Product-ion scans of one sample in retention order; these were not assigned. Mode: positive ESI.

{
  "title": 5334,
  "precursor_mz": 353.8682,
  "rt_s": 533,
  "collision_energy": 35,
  "peakList": [[85.092, 58], [94.018, 62], [103.075, 70], [130.115, 57], [187.980, 52], [213.896, 93], [258.894, 62], [325.872, 100]]
}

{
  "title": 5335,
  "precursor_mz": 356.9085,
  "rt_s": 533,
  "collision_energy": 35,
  "peakList": [[90.976, 100], [145.127, 45], [152.024, 53], [220.933, 64], [252.833, 51], [256.273, 43], [296.294, 81], [322.815, 47], [338.893, 46]]
}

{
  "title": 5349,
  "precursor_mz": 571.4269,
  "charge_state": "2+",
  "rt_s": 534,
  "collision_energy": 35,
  "peakList": [[107.604, 8], [127.468, 9], [133.085, 16], [172.507, 11], [173.463, 100], [188.696, 11], [205.381, 10], [232.906, 13], [294.304, 10], [388.784, 11], [406.645, 13], [489.560, 11], [572.947, 11]]
}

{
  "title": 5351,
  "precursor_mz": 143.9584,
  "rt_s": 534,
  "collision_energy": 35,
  "peakList": [[63.907, 84], [84.080, 88], [98.096, 100]]
}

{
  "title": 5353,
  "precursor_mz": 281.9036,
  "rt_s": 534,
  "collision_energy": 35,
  "peakList": [[90.976, 100], [92.873, 11], [98.114, 12], [106.046, 11], [114.915, 10], [118.113, 12], [169.177, 11], [226.882, 11]]
}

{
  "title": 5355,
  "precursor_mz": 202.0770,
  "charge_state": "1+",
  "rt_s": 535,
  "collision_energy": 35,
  "peakList": [[67.536, 4], [68.570, 3], [69.666, 3], [70.460, 3], [72.353, 3], [77.037, 4], [80.726, 3], [98.009, 4], [135.480, 4], [168.535, 4], [173.461, 29], [178.755, 3], [197.612, 4], [202.077, 100]]
}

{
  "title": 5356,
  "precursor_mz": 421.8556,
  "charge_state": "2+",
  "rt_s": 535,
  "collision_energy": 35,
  "peakList": [[117.772, 17], [124.720, 19], [135.852, 16], [173.455, 42], [173.464, 73], [184.458, 19], [189.383, 20], [200.493, 19], [213.930, 19], [225.715, 21], [252.949, 23], [258.892, 36], [263.873, 24], [278.605, 23], [280.876, 33], [325.873, 100], [365.865, 40], [391.563, 25], [470.647, 25], [563.625, 22], [600.641, 27], [698.869, 24]]
}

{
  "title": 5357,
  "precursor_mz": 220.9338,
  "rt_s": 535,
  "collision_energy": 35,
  "peakList": [[90.976, 100], [110.980, 25], [111.095, 27], [163.055, 29], [191.030, 26]]
}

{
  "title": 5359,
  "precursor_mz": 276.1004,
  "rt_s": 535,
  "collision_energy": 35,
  "peakList": [[57.215, 17], [58.342, 17], [62.434, 16], [64.548, 17], [78.175, 18], [102.178, 18], [104.595, 18], [123.521, 21], [165.330, 18], [173.457, 100], [173.466, 51], [175.811, 20], [200.084, 47], [208.536, 17]]
}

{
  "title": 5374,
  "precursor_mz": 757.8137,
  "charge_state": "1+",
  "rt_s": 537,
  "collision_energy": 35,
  "peakList": [[90.976, 25], [91.859, 4], [98.902, 5], [101.883, 5], [125.035, 6], [125.846, 5], [134.177, 5], [158.963, 34], [213.028, 7], [226.950, 100], [277.000, 8], [327.186, 8], [362.925, 28]]
}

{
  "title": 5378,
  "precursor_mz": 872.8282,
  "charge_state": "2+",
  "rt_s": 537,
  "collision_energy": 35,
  "peakList": [[158.963, 22], [168.134, 4], [173.463, 50], [175.353, 4], [180.671, 4], [226.950, 100], [227.954, 4], [294.938, 5], [301.900, 4], [306.753, 4], [328.625, 4], [362.925, 43], [367.712, 5], [415.988, 4], [430.913, 43], [498.900, 17], [566.886, 19], [634.872, 13], [702.861, 11], [770.846, 14], [838.831, 11], [906.818, 5]]
}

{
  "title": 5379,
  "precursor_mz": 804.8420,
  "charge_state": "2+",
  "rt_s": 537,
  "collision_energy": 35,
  "peakList": [[158.963, 37], [173.456, 37], [173.466, 23], [175.420, 4], [202.549, 4], [222.464, 4], [226.951, 100], [294.938, 7], [323.262, 5], [362.926, 34], [430.912, 44], [498.901, 16], [547.055, 5], [566.885, 21], [702.861, 15], [770.847, 15], [838.826, 9], [849.042, 5], [870.089, 5], [1466.221, 5]]
}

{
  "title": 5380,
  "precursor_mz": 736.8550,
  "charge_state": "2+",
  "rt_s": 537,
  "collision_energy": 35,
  "peakList": [[147.339, 10], [147.347, 9], [147.357, 14], [147.366, 18], [147.374, 10], [158.963, 42], [173.462, 18], [218.028, 7], [226.042, 8], [226.950, 100], [331.883, 7], [359.512, 8], [362.925, 38], [430.912, 29], [473.492, 10], [498.900, 16], [566.886, 21], [634.872, 12], [657.510, 8], [761.029, 10], [1148.635, 7], [1226.924, 8]]
}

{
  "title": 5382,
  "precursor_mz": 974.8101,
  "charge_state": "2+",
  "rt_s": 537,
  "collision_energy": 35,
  "peakList": [[158.963, 23], [173.458, 15], [173.467, 3], [226.951, 100], [294.938, 5], [362.925, 35], [430.912, 61], [498.899, 22], [566.885, 34], [634.873, 19], [702.860, 14], [770.846, 7], [838.832, 4], [906.818, 4], [974.807, 4]]
}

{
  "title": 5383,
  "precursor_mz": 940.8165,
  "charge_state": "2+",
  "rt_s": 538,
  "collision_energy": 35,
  "peakList": [[158.963, 28], [173.449, 7], [173.460, 51], [226.950, 100], [294.938, 5], [362.925, 37], [422.375, 5], [430.913, 38], [431.917, 5], [435.302, 4], [498.899, 13], [566.886, 21], [634.872, 11], [702.861, 18], [770.848, 14], [794.685, 6], [838.833, 16], [906.823, 10], [974.810, 5], [1042.805, 5], [1110.781, 6], [1474.526, 5]]
}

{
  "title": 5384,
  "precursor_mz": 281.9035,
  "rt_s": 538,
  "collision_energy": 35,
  "peakList": [[90.976, 100], [150.077, 66], [170.799, 19], [269.286, 23]]
}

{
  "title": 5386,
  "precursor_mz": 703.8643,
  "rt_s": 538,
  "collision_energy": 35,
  "peakList": [[87.044, 10], [89.060, 33], [90.977, 51], [92.117, 7], [131.052, 8], [133.086, 17], [158.965, 38], [159.968, 12], [226.952, 100], [227.955, 36], [310.699, 7], [362.928, 29], [363.931, 21], [430.915, 16], [431.919, 21], [485.775, 8], [693.700, 9], [696.297, 8], [696.931, 8]]
}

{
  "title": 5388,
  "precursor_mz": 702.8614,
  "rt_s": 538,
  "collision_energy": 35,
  "peakList": [[90.976, 36], [158.963, 34], [226.950, 100], [294.938, 8], [362.925, 41], [430.912, 23]]
}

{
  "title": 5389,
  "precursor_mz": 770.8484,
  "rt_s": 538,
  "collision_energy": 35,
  "peakList": [[90.976, 26], [158.963, 35], [226.950, 100], [294.938, 5], [362.925, 45], [430.912, 33], [498.900, 5]]
}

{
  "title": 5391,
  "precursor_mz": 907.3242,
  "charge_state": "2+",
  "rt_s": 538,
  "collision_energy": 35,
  "peakList": [[158.963, 19], [173.462, 18], [226.951, 100], [227.954, 4], [294.938, 5], [362.925, 39], [430.912, 48], [431.915, 5], [498.899, 24], [566.885, 19], [634.872, 10], [702.859, 5], [770.847, 4], [838.833, 4]]
}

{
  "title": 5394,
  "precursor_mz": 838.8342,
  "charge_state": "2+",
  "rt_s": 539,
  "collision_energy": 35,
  "peakList": [[158.963, 26], [226.950, 100], [294.937, 7], [362.925, 40], [430.912, 73], [498.899, 20], [566.885, 23], [634.873, 8], [702.860, 4]]
}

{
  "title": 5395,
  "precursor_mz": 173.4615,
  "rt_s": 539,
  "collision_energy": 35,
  "peakList": [[50.619, 20], [55.830, 19], [56.592, 21], [62.035, 19], [63.134, 18], [85.561, 22], [85.866, 19], [91.234, 22], [123.691, 21], [165.563, 22], [173.462, 100]]
}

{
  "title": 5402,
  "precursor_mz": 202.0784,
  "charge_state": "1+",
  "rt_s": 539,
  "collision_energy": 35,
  "peakList": [[97.992, 3], [102.091, 4], [112.979, 3], [202.077, 100]]
}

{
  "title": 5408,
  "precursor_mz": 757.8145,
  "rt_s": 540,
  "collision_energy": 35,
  "peakList": [[88.093, 4], [90.976, 36], [90.979, 5], [96.888, 5], [119.930, 6], [122.010, 6], [145.025, 6], [158.963, 41], [226.950, 100], [254.938, 9], [362.925, 29], [430.912, 9], [557.069, 8]]
}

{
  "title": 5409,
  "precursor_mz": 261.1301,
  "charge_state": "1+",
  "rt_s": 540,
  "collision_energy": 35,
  "peakList": [[55.256, 10], [60.685, 9], [62.225, 10], [74.405, 9], [100.414, 8], [102.340, 9], [103.391, 8], [147.339, 11], [147.349, 13], [147.358, 19], [147.368, 16], [147.376, 12], [147.387, 10], [173.457, 13], [173.465, 17], [174.412, 8], [230.854, 10], [261.130, 100]]
}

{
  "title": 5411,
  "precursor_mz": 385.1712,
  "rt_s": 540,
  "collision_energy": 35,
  "peakList": [[62.970, 74], [70.065, 90], [78.873, 86], [111.096, 76], [170.077, 74], [286.139, 100], [297.312, 78]]
}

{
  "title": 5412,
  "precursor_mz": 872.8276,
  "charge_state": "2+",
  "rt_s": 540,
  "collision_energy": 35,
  "peakList": [[145.389, 5], [158.963, 14], [173.454, 15], [173.463, 100], [194.177, 7], [226.951, 18], [229.580, 8], [265.905, 7], [267.301, 7], [292.310, 8], [362.925, 10], [430.913, 11], [442.313, 9], [490.521, 7], [578.165, 10], [587.558, 8], [1014.628, 9]]
}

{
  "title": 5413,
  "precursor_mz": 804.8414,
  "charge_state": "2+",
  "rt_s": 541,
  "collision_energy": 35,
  "peakList": [[151.450, 15], [153.836, 17], [160.615, 16], [163.384, 15], [173.455, 37], [173.464, 100], [184.064, 16], [190.767, 18], [190.986, 13], [214.391, 19], [219.904, 15], [226.951, 30], [238.499, 14], [259.026, 14], [305.270, 16], [308.554, 16], [315.908, 16], [355.035, 20], [362.927, 20], [430.408, 18], [430.912, 28], [1201.117, 21]]
}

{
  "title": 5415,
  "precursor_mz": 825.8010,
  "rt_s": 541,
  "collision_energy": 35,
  "peakList": [[89.001, 11], [90.095, 8], [90.976, 27], [91.102, 10], [93.020, 8], [93.077, 8], [98.099, 11], [130.860, 14], [158.963, 38], [175.062, 14], [226.951, 100], [270.058, 21], [362.925, 42], [363.939, 20], [430.913, 17], [440.535, 18], [792.774, 22]]
}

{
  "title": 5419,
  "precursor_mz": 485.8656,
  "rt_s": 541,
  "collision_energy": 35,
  "peakList": [[73.886, 11], [90.976, 100], [130.028, 14], [158.829, 11], [158.963, 46], [226.951, 30], [244.293, 11], [279.106, 13], [294.262, 11], [298.859, 13], [392.758, 12]]
}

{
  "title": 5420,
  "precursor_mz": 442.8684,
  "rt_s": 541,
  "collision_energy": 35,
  "peakList": [[90.976, 100], [117.090, 69], [123.084, 20], [158.964, 45], [175.132, 30], [306.893, 24]]
}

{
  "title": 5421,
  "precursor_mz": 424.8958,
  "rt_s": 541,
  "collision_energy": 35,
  "peakList": [[89.059, 18], [90.976, 100], [108.897, 19], [117.131, 17], [165.833, 19], [210.098, 18], [220.934, 74], [288.922, 40], [321.382, 17]]
}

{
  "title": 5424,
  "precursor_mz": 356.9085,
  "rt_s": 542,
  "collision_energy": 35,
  "peakList": [[63.953, 21], [81.880, 21], [86.974, 18], [90.976, 100], [98.972, 26], [208.899, 27], [220.934, 42], [288.921, 26]]
}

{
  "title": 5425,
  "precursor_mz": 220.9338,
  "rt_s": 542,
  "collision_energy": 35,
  "peakList": [[90.976, 100], [109.106, 35], [120.075, 32], [156.100, 31]]
}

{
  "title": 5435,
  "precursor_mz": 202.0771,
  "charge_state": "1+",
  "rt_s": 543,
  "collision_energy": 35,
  "peakList": [[62.921, 3], [64.967, 3], [78.036, 3], [78.072, 3], [89.871, 3], [126.921, 3], [202.077, 100]]
}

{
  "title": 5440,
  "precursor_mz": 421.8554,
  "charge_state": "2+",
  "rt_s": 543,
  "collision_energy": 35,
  "peakList": [[98.436, 12], [98.787, 11], [124.610, 12], [128.109, 12], [133.006, 12], [138.047, 15], [143.658, 14], [173.458, 100], [189.458, 15], [195.122, 17], [209.858, 17], [258.892, 26], [319.321, 19], [325.873, 31], [361.089, 17], [365.866, 32], [447.664, 18]]
}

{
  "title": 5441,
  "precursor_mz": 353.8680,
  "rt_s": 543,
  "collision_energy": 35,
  "peakList": [[62.070, 43], [65.946, 39], [87.044, 54], [174.153, 43], [258.894, 58], [276.209, 34], [325.873, 100]]
}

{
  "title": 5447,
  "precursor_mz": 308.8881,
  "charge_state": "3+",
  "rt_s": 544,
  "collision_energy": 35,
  "peakList": [[94.536, 26], [95.829, 26], [109.062, 31], [115.106, 31], [125.181, 31], [126.980, 32], [128.998, 43], [130.259, 37], [134.215, 34], [135.317, 36], [140.675, 34], [147.739, 37], [166.907, 35], [173.461, 100], [193.231, 43], [199.027, 40], [257.875, 70]]
}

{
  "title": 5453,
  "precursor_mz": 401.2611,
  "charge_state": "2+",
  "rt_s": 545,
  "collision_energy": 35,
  "peakList": [[89.059, 44], [120.868, 27], [121.332, 29], [126.503, 28], [147.335, 33], [147.343, 49], [147.352, 63], [147.360, 73], [147.369, 59], [147.378, 46], [147.386, 34], [147.402, 37], [149.251, 33], [165.868, 35], [173.460, 100], [186.165, 34], [215.756, 39], [219.451, 39], [246.480, 39], [367.721, 43], [398.756, 48], [704.809, 41]]
}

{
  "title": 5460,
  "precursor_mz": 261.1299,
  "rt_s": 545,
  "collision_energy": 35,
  "peakList": [[63.913, 37], [73.056, 39], [160.830, 38], [179.993, 41], [261.130, 100]]
}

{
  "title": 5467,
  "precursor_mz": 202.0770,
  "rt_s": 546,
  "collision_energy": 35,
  "peakList": [[52.992, 3], [63.906, 3], [70.065, 6], [98.060, 4], [115.086, 4], [123.056, 3], [127.022, 3], [143.081, 7], [202.077, 100]]
}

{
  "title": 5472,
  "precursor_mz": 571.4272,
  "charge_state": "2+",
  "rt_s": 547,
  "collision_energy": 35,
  "peakList": [[124.030, 12], [126.372, 13], [133.085, 26], [135.076, 15], [136.469, 13], [148.916, 14], [173.461, 100], [206.083, 20], [212.078, 16], [216.598, 16], [232.976, 17], [388.546, 21], [496.238, 19], [1003.182, 23]]
}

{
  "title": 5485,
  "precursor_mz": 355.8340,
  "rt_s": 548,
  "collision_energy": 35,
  "peakList": [[106.892, 83], [113.959, 100], [129.140, 87], [161.104, 88]]
}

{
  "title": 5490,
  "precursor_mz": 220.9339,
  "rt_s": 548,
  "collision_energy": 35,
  "peakList": [[59.044, 19], [90.976, 100], [105.030, 24], [180.878, 21], [195.231, 23]]
}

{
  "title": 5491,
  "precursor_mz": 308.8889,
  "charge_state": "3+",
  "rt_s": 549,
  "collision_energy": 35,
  "peakList": [[137.093, 40], [146.019, 39], [146.231, 40], [146.972, 40], [147.337, 42], [147.345, 74], [147.355, 100], [147.365, 73], [147.373, 58], [147.384, 55], [157.972, 44], [173.435, 41], [173.458, 81], [173.465, 68], [219.092, 52], [228.176, 44], [244.591, 45], [273.785, 44], [324.633, 46], [745.347, 66], [899.250, 54], [910.371, 54]]
}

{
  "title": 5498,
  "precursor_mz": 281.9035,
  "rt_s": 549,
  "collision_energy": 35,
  "peakList": [[66.872, 25], [90.976, 97], [92.711, 22], [103.180, 22], [165.263, 25], [173.459, 100], [189.149, 23], [240.465, 25]]
}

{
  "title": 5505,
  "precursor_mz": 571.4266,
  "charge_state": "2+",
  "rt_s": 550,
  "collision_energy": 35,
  "peakList": [[109.495, 13], [110.669, 13], [128.016, 19], [128.799, 13], [133.085, 39], [149.103, 18], [152.497, 16], [173.455, 83], [173.465, 100], [182.527, 16], [257.125, 21], [529.814, 20], [568.047, 19], [583.587, 20], [686.761, 20], [817.891, 20], [961.467, 21]]
}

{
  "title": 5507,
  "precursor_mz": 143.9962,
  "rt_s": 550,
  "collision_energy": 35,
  "peakList": [[53.942, 86], [61.015, 81], [93.025, 71], [98.096, 100], [114.882, 64], [116.972, 79]]
}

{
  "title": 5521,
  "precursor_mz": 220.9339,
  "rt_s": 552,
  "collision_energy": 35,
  "peakList": [[58.103, 25], [65.596, 24], [70.563, 29], [77.488, 24], [81.742, 24], [84.730, 25], [88.242, 24], [90.976, 63], [102.033, 26], [106.545, 25], [119.192, 25], [123.374, 30], [123.380, 28], [124.608, 24], [173.462, 100], [176.637, 28], [180.751, 26]]
}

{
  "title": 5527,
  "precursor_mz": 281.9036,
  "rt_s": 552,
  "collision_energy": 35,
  "peakList": [[60.171, 21], [60.279, 18], [65.230, 19], [89.101, 19], [90.976, 100], [119.166, 19], [122.113, 22], [124.525, 20], [137.266, 25], [173.456, 58], [173.465, 50], [179.631, 21]]
}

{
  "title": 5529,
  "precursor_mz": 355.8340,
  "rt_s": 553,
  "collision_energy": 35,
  "peakList": [[61.546, 43], [77.261, 38], [84.703, 42], [88.178, 41], [102.224, 39], [106.110, 43], [108.799, 47], [120.442, 44], [147.339, 44], [147.347, 86], [147.357, 92], [147.366, 100], [147.374, 63], [166.406, 42], [173.457, 42], [173.464, 87], [208.524, 39], [224.150, 42]]
}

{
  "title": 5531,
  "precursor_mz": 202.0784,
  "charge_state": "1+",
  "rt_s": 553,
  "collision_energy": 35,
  "peakList": [[79.525, 3], [109.810, 3], [116.117, 3], [120.794, 3], [124.648, 3], [128.070, 3], [130.528, 3], [134.781, 3], [173.463, 22], [202.077, 100]]
}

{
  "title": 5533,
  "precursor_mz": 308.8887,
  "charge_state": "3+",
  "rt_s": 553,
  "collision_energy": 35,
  "peakList": [[94.118, 10], [95.017, 9], [103.015, 9], [107.146, 10], [112.236, 11], [133.450, 13], [142.100, 14], [167.881, 18], [173.458, 100], [173.467, 25], [182.311, 17], [235.086, 18], [257.875, 34], [272.071, 17], [285.870, 25], [287.791, 20], [291.197, 18], [453.118, 19], [464.177, 21], [764.980, 20], [773.085, 21], [923.290, 19]]
}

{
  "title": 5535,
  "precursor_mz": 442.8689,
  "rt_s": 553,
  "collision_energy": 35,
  "peakList": [[90.976, 62], [117.090, 100], [128.114, 24], [175.132, 55], [315.919, 31]]
}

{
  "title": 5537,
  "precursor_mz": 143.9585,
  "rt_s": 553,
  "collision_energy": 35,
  "peakList": [[52.955, 71], [57.061, 81], [84.080, 100], [98.096, 97], [116.971, 79]]
}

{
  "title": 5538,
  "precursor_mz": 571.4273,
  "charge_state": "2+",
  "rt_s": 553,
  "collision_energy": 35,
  "peakList": [[126.932, 12], [131.379, 12], [133.085, 18], [138.618, 14], [142.462, 14], [144.239, 16], [146.032, 19], [163.562, 13], [173.456, 100], [173.466, 64], [176.479, 14], [194.917, 15], [224.815, 14], [251.085, 15], [294.544, 18], [308.107, 17], [397.363, 19], [461.873, 18], [485.570, 20], [492.867, 17], [658.019, 21], [680.130, 19]]
}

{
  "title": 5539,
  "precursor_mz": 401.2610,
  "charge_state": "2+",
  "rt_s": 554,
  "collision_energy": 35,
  "peakList": [[89.059, 19], [106.836, 15], [109.625, 16], [145.798, 17], [162.422, 18], [173.455, 49], [173.464, 100], [177.021, 21], [192.050, 19], [195.584, 22], [210.764, 19], [224.000, 21], [245.667, 24], [334.958, 20], [366.137, 24], [471.920, 24], [498.000, 24], [511.825, 24], [656.362, 24], [687.832, 24], [728.545, 22], [771.928, 28]]
}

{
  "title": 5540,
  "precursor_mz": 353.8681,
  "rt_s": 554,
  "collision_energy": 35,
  "peakList": [[62.897, 69], [65.906, 63], [85.054, 67], [114.995, 74], [172.788, 63], [186.034, 75], [207.014, 65], [213.896, 87], [258.893, 100], [264.041, 73]]
}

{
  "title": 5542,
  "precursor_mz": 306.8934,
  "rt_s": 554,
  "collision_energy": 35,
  "peakList": [[78.058, 17], [90.976, 100], [98.940, 19], [196.771, 18], [207.772, 19], [219.174, 26], [220.984, 17], [255.880, 26]]
}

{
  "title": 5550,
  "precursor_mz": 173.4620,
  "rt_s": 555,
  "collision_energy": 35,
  "peakList": [[98.034, 100], [111.856, 82], [129.901, 98], [133.030, 100]]
}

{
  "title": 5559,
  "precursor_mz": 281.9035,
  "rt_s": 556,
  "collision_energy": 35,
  "peakList": [[58.022, 25], [86.060, 25], [90.976, 100], [93.935, 27], [171.049, 28], [206.909, 30]]
}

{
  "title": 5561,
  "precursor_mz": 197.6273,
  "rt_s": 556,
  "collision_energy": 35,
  "peakList": [[58.065, 99], [74.034, 39], [74.106, 33], [91.054, 100], [92.089, 45], [100.037, 33], [104.011, 40], [168.090, 56], [178.227, 43], [191.779, 36]]
}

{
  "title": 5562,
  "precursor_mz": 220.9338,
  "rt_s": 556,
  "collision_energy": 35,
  "peakList": [[90.976, 100], [114.023, 24], [129.174, 26], [172.065, 21]]
}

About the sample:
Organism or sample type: Homo sapiens
Instrument: Obitrap ID-X Tribrid
Study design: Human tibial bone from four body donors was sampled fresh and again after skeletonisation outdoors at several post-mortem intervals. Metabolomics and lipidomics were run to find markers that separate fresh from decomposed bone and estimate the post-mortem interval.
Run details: time: 219 days post-mortem; material: tibial bone; decomposition stage: Skeletonised; clinical group: deceased body donor; method: HILIC, positive ESI, metabolomics
Study: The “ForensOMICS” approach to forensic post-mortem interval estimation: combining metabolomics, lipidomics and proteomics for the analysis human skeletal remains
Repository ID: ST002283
